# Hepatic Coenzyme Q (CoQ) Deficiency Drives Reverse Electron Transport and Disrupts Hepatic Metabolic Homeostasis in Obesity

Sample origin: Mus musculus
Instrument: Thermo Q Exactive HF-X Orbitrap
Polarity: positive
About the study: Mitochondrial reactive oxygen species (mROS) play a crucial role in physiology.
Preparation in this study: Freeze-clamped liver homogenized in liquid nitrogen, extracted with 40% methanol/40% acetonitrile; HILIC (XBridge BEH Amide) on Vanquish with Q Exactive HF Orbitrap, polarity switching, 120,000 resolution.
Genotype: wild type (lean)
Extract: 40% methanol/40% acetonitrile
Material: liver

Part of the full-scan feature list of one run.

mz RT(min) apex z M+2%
310.904 7.16 4.2e4 - -
350.897 7.16 3.1e4 - -
250.892 7.16 2.2e4 - -
136.062 7.16 2.1e4 - -
152.949 7.16 1.9e4 - -
318.191 7.18 2.1e5 1 -
241.155 7.18 3.6e4 - -
147.115 7.18 3.3e4 - -
191.103 7.21 3.8e4 - -
146.085 7.21 3.3e4 - -
443.118 7.23 7.6e4 - -
205.130 7.23 3.3e4 - -
145.061 7.23 3.1e4 - -
543.117 7.23 2.9e4 - -
147.518 7.23 2.0e4 - -
273.168 7.23 1.6e4 - -
521.126 7.25 2.1e5 1 -
207.015 7.25 1.7e5 - -
695.195 7.25 1.6e5 1 -
440.109 7.25 1.5e5 - -
689.178 7.25 1.5e5 - -
524.135 7.25 1.4e5 2 -
102.056 7.25 1.4e5 - -
499.144 7.25 1.3e5 1 -
505.161 7.25 1.1e5 - -
162.993 7.25 1.1e5 - -
477.162 7.25 1.1e5 - -
608.161 7.25 9.7e4 2 -
170.056 7.25 8.0e4 - -
194.887 7.25 7.1e4 - -
242.054 7.25 6.2e4 - -
437.100 7.25 6.2e4 - -
222.893 7.25 6.0e4 - -
692.186 7.25 5.8e4 2 -
611.169 7.25 5.8e4 2 -
168.006 7.25 5.0e4 - -
375.065 7.25 4.7e4 - -
85.029 7.25 4.6e4 - -
420.332 7.25 4.4e4 - -
263.018 7.25 4.0e4 - -
161.985 7.25 3.5e4 - -
483.179 7.25 3.5e4 - -
293.146 7.25 3.4e4 - -
203.034 7.25 3.1e4 - -
516.152 7.25 3.0e4 - -
252.023 7.25 2.9e4 - -
178.142 7.25 2.1e4 - -
522.111 7.25 2.1e4 - -
116.107 7.25 2.1e4 - -
310.114 7.25 1.8e4 - -
145.002 7.25 1.8e4 - -
501.199 7.25 1.7e4 - -
144.964 7.25 1.6e4 - -
208.999 7.27 1.9e5 - -
331.093 7.27 1.6e5 1 -
245.045 7.27 1.0e5 - -
268.012 7.27 7.2e4 - -
129.066 7.27 5.5e4 - -
354.060 7.27 5.3e4 - -
267.134 7.27 4.2e4 - -
270.010 7.27 3.6e4 - -
216.063 7.27 3.4e4 - -
90.527 7.27 3.3e4 - -
544.093 7.27 3.2e4 - -
289.994 7.27 3.1e4 - -
244.023 7.27 2.9e4 - -
103.975 7.27 2.5e4 - -
510.135 7.27 2.2e4 - -
863.245 7.27 2.0e4 - -
189.998 7.27 1.9e4 - -
142.006 7.27 1.7e4 - -
132.965 7.27 1.6e4 - -
353.075 7.29 1.4e5 1 -
267.027 7.29 1.2e5 - -
262.129 7.29 8.2e4 - -
210.997 7.29 7.6e4 - -
176.128 7.29 6.5e4 - -
147.045 7.29 5.8e4 - -
250.025 7.29 4.6e4 - -
326.844 7.29 4.0e4 - -
376.042 7.29 3.9e4 - -
130.132 7.29 3.4e4 - -
122.097 7.29 2.4e4 - -
147.104 7.29 2.2e4 - -
257.073 7.29 1.9e4 - -
130.073 7.29 1.8e4 - -
196.155 7.29 1.7e4 - -
203.139 7.31 9.7e4 - -
187.031 7.31 7.8e4 - -
225.016 7.31 6.2e4 - -
360.095 7.31 5.0e4 - -
605.152 7.31 4.1e4 - -
513.144 7.31 4.0e4 - -
440.611 7.31 3.9e4 - -
139.123 7.31 3.5e4 - -
144.919 7.31 3.0e4 - -
535.129 7.31 2.6e4 - -
170.129 7.31 2.5e4 - -
251.186 7.31 2.5e4 - -
152.045 7.31 2.3e4 - -
263.135 7.31 2.1e4 - -
234.912 7.31 2.0e4 - -
80.050 7.31 1.8e4 - -
209.013 7.31 1.7e4 - -
172.170 7.31 1.7e4 - -
163.112 7.31 1.6e4 - -
252.144 7.33 1.2e5 - -
360.202 7.33 6.6e4 - -
430.162 7.33 4.8e4 - -
690.180 7.33 3.3e4 - -
451.100 7.33 2.4e4 - -
403.233 7.33 2.3e4 - -
227.054 7.33 2.3e4 - -
156.139 7.33 1.9e4 - -
213.023 7.35 1.5e5 - -
145.979 7.35 1.4e5 - -
192.888 7.35 1.0e5 - -
221.111 7.35 4.5e4 - -
147.013 7.35 3.6e4 - -
289.009 7.35 3.0e4 - -
146.949 7.35 2.5e4 - -
178.036 7.35 2.0e4 - -
187.004 7.35 2.0e4 - -
290.988 7.35 1.9e4 - -
195.172 7.35 1.7e4 - -
187.012 7.37 9.4e4 - -
253.015 7.37 9.1e4 - -
147.978 7.37 8.2e4 - -
381.074 7.37 6.2e4 - -
164.991 7.37 3.7e4 - -
185.959 7.37 3.6e4 - -
146.948 7.37 3.4e4 - -
273.044 7.37 3.1e4 - -
345.003 7.37 2.8e4 - -
187.957 7.37 2.4e4 - -
295.098 7.37 2.4e4 - -
328.139 7.37 2.3e4 - -
312.970 7.37 2.3e4 - -
229.034 7.37 2.3e4 - -
196.885 7.37 2.1e4 - -
349.030 7.37 2.0e4 - -
220.895 7.39 6.3e4 - -
145.015 7.39 5.1e4 - -
616.195 7.39 4.4e4 - -
86.097 7.39 3.3e4 - -
252.940 7.39 2.4e4 - -
213.153 7.39 2.3e4 - -
125.016 7.39 2.3e4 - -
168.946 7.39 2.2e4 - -
174.128 7.39 2.0e4 - -
705.247 7.41 1.1e5 - -
324.846 7.41 9.0e4 - -
316.176 7.41 8.7e4 - -
175.108 7.41 5.6e4 - -
302.206 7.41 2.6e4 - -
208.181 7.41 2.2e4 - -
125.000 7.43 1.7e5 - -
621.221 7.43 9.3e4 2 -
130.159 7.43 8.6e4 - -
258.339 7.43 7.7e4 - -
328.205 7.43 5.7e4 - -
442.127 7.43 5.4e4 - -
240.181 7.43 5.0e4 - -
489.661 7.43 3.3e4 - -
537.425 7.43 2.0e4 - -
361.059 7.46 1.9e5 - -
362.096 7.46 1.9e5 1 -
277.084 7.46 1.7e5 2 -
322.030 7.46 1.5e5 - -
405.635 7.46 9.4e4 - -
296.058 7.46 7.5e4 - -
371.228 7.46 5.7e4 - -
361.210 7.46 5.3e4 - -
257.728 7.46 3.8e4 - -
749.773 7.46 3.1e4 - -
262.191 7.46 2.7e4 - -
536.969 7.46 2.4e4 - -
71.073 7.46 2.4e4 - -
197.130 7.46 2.2e4 - -
106.050 7.48 2.2e5 - -
316.164 7.48 1.8e5 - -
302.074 7.48 1.5e5 - -
408.965 7.48 1.3e5 - -
449.991 7.48 1.1e5 - -
198.975 7.48 1.0e5 - -
410.963 7.48 9.3e4 - -
86.097 7.48 9.2e4 - -
363.057 7.48 8.9e4 - -
559.178 7.48 8.3e4 - -
451.990 7.48 8.2e4 - -
378.061 7.48 8.1e4 - -
534.187 7.48 6.2e4 - -
98.985 7.48 6.1e4 - -
281.090 7.48 5.4e4 - -
207.207 7.48 5.3e4 - -
810.273 7.48 4.7e4 - -
336.050 7.48 4.7e4 - -
288.075 7.48 4.7e4 - -
257.090 7.48 4.5e4 - -
161.130 7.48 3.9e4 - -
